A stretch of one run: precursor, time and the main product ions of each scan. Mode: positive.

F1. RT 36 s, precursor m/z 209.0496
85.027;11.1
95.069;12.9
97.028;25.6
98.975;100.0
100.931;11.7
104.957;11.6
108.084;16.7
110.974;48.8
119.016;10.9
123.017;12.9
128.023;11.4
128.985;32.2
140.984;20.2
143.002;29.1
146.024;12.1
146.061;21.5
146.993;15.0
148.945;16.4
152.983;33.7
155.981;11.6
156.975;19.7
161.013;21.3
170.958;11.1
174.056;11.1
174.984;27.3
176.979;14.7
177.008;15.9
182.032;13.4
182.959;12.6
184.970;18.3
185.010;14.2
185.974;11.1
187.030;11.2
189.007;15.9
201.001;20.3
202.016;11.7

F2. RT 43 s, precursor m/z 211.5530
87.905;10.9
94.981;38.6
97.027;43.1
98.031;11.1
98.975;86.8
106.962;12.6
109.030;30.9
110.975;100.0
112.988;16.3
122.970;10.9
124.971;13.9
125.019;14.8
126.967;29.5
128.021;20.8
128.984;24.7
131.932;13.6
136.044;11.2
137.994;12.1
140.958;11.1
140.985;11.4
142.998;20.1
144.025;11.6
144.975;11.1
146.997;15.9
149.940;11.1
156.929;11.7
158.965;11.9
158.993;15.8
161.008;19.0
168.973;11.7
169.065;13.3
170.999;11.9
182.029;18.5
182.995;25.2
187.961;12.9
189.013;11.7

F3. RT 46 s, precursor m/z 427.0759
98.975;14.6
110.977;12.6
111.983;7.3
124.988;8.7
128.983;7.4
138.059;7.9
140.984;12.7
158.997;8.8
161.014;11.2
162.078;9.0
170.998;35.0
181.997;8.7
182.990;17.7
185.011;19.0
189.008;11.1
192.049;8.0
201.007;14.7
219.018;12.1
219.972;9.0
230.928;8.2
237.028;14.6
258.008;7.5
260.905;7.4
261.027;69.5
261.068;10.4
272.064;8.5
279.041;100.0
280.038;11.4
281.035;9.1
283.939;7.5
297.050;12.1
298.914;8.2
321.047;9.7
335.252;9.9
365.115;9.6
377.086;8.2

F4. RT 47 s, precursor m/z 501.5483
100.999;32.0
125.989;29.3
143.001;56.7
158.992;47.3
161.012;27.9
162.982;27.9
163.022;31.1
181.004;26.1
185.015;52.7
201.005;35.6
213.009;27.9
219.026;28.4
232.965;27.5
240.939;27.9
240.983;30.6
251.948;30.2
261.028;99.6
269.944;31.1
272.078;38.3
276.998;30.2
279.038;100.0
293.975;28.8
297.050;45.9
302.858;29.7
326.142;33.8
331.213;26.6
337.852;30.2
345.923;32.4
352.931;33.3
362.091;27.0
365.106;64.4
374.058;32.0
381.845;26.6
393.976;45.9
407.856;27.9
455.979;27.5

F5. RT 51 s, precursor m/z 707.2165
138.059;8.7
168.067;15.3
244.855;8.0
281.083;11.2
306.025;9.1
312.130;10.2
316.013;7.8
329.028;8.4
332.078;7.3
340.220;7.3
363.087;7.4
365.104;100.0
366.109;21.3
367.107;9.1
397.113;10.5
409.874;9.5
434.986;9.6
439.283;9.1
444.008;9.2
444.058;9.2
448.413;7.0
454.088;9.5
467.938;7.9
468.915;8.5
488.573;10.8
511.963;10.1
526.275;7.0
545.323;7.6
557.675;7.2
569.834;8.2
574.794;8.0
624.026;7.2
644.006;32.5
645.013;13.9
648.701;8.6
685.976;8.2

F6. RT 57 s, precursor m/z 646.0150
191.032;9.3
261.024;8.5
270.925;6.2
274.958;8.3
306.008;8.0
310.895;5.8
313.202;6.2
314.950;7.1
321.050;10.6
322.002;7.0
347.923;7.4
348.001;6.4
365.115;6.6
381.006;5.8
382.918;6.3
387.322;8.7
409.090;7.3
445.307;6.1
448.868;6.3
450.398;5.8
455.844;7.1
457.479;7.9
463.023;6.2
472.836;7.7
472.892;7.3
473.380;9.3
487.910;7.3
497.015;8.6
499.317;6.2
512.471;7.0
563.337;11.1
622.036;6.3
642.332;6.6
643.850;7.7
644.007;100.0
644.122;6.1

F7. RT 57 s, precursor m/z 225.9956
82.060;8.8
94.907;12.0
97.991;11.3
105.030;10.2
113.965;10.9
115.062;11.8
115.940;10.7
120.951;50.4
122.972;11.3
123.974;10.9
135.947;7.9
138.964;33.2
139.960;9.6
140.957;9.2
140.980;9.2
148.946;15.4
156.975;29.3
157.974;14.1
158.970;10.4
158.997;9.7
163.941;8.9
164.942;10.0
166.961;19.8
169.951;8.4
174.007;9.7
174.986;100.0
175.205;9.1
175.982;12.0
178.945;8.8
182.961;10.4
184.970;34.4
185.975;9.2
190.930;9.4
193.001;10.0
200.074;10.9
210.014;9.7

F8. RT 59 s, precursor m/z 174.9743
78.984;10.2
85.962;8.2
90.904;8.1
106.990;14.1
110.012;11.4
114.971;7.2
116.976;8.2
119.034;11.2
119.056;6.9
120.951;29.2
122.949;10.9
124.033;10.1
126.990;8.1
128.926;6.0
129.915;6.9
130.005;4.6
134.947;6.6
134.980;11.2
138.955;20.9
139.962;6.6
140.958;18.0
145.952;9.1
148.954;7.0
150.092;7.9
152.947;4.7
156.854;5.5
156.941;6.3
156.966;31.7
157.966;7.9
158.969;15.4
166.955;9.1
170.965;4.7
174.974;100.0

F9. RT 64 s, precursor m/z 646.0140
110.070;10.2
177.120;8.0
202.083;7.3
259.043;6.4
266.128;8.5
279.043;8.0
308.687;9.7
325.909;8.0
329.208;6.9
337.202;6.8
341.255;6.5
348.935;9.5
359.248;8.6
368.909;7.7
377.966;7.1
395.000;7.3
401.952;8.1
419.997;8.5
427.893;7.1
428.007;7.1
448.825;6.5
458.168;8.0
458.474;6.4
464.144;8.9
466.928;8.8
472.856;6.5
478.971;6.4
481.987;6.7
531.082;7.6
535.784;7.2
549.844;6.5
563.747;6.5
571.367;6.5
584.052;6.4
588.422;7.7
644.011;100.0

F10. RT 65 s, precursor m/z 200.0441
97.000;6.4
97.936;6.8
98.975;7.4
102.003;5.8
106.991;12.6
107.049;6.1
110.979;8.2
120.953;24.9
122.950;6.2
128.978;6.7
133.981;6.6
134.946;6.7
134.996;6.5
135.047;6.0
138.959;25.6
139.952;10.3
140.949;11.4
148.967;6.4
152.962;10.0
154.031;5.8
156.973;40.8
157.960;6.2
158.969;10.5
166.011;6.1
166.954;10.5
170.961;7.3
171.980;6.8
174.975;100.0
175.985;12.3
176.979;42.9
177.014;8.5
177.985;9.5
182.040;6.9
184.971;11.5
193.952;8.0
194.996;6.0

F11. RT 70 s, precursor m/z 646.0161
124.048;7.8
181.081;8.5
196.778;10.3
274.114;7.4
311.899;7.5
326.951;8.2
337.246;9.2
344.977;7.4
369.887;7.8
372.238;7.2
373.958;8.1
394.905;10.1
402.949;7.4
404.898;8.5
408.885;7.2
414.005;9.6
421.342;8.1
428.847;14.5
444.314;7.6
458.904;8.4
470.448;7.5
471.911;9.2
472.369;7.4
476.821;7.9
488.898;7.8
495.412;9.6
502.431;7.5
502.833;8.8
505.488;7.4
511.131;7.9
512.759;8.8
517.564;10.1
519.936;7.9
523.828;7.9
533.977;7.6
644.008;100.0

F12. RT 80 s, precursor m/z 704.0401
135.118;11.1
251.097;9.1
261.019;10.9
312.998;8.2
321.049;20.4
333.922;10.5
361.868;11.2
365.104;16.7
408.876;10.0
415.844;8.7
450.929;9.3
464.889;9.1
470.789;9.1
471.388;12.3
471.924;9.6
496.819;13.1
496.917;10.3
497.985;8.2
510.785;8.2
531.293;8.2
533.720;8.5
540.011;9.1
543.787;9.3
547.842;12.8
554.707;12.5
564.781;10.6
568.764;8.4
580.761;8.4
582.010;8.7
602.025;14.6
623.946;9.7
644.011;100.0
644.137;8.8
645.013;34.2
646.008;10.2
685.994;8.2

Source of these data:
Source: Homo sapiens
Acquired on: maXis
Preparation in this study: Breast milk extracted with different solvents; C18 reversed-phase UHPLC, Bruker maXis Impact, positive mode LC-MS/MS.
Material: breast milk
Method: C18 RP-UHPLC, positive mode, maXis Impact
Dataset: Breast Milk metabolomics - Solvent Screen
Repository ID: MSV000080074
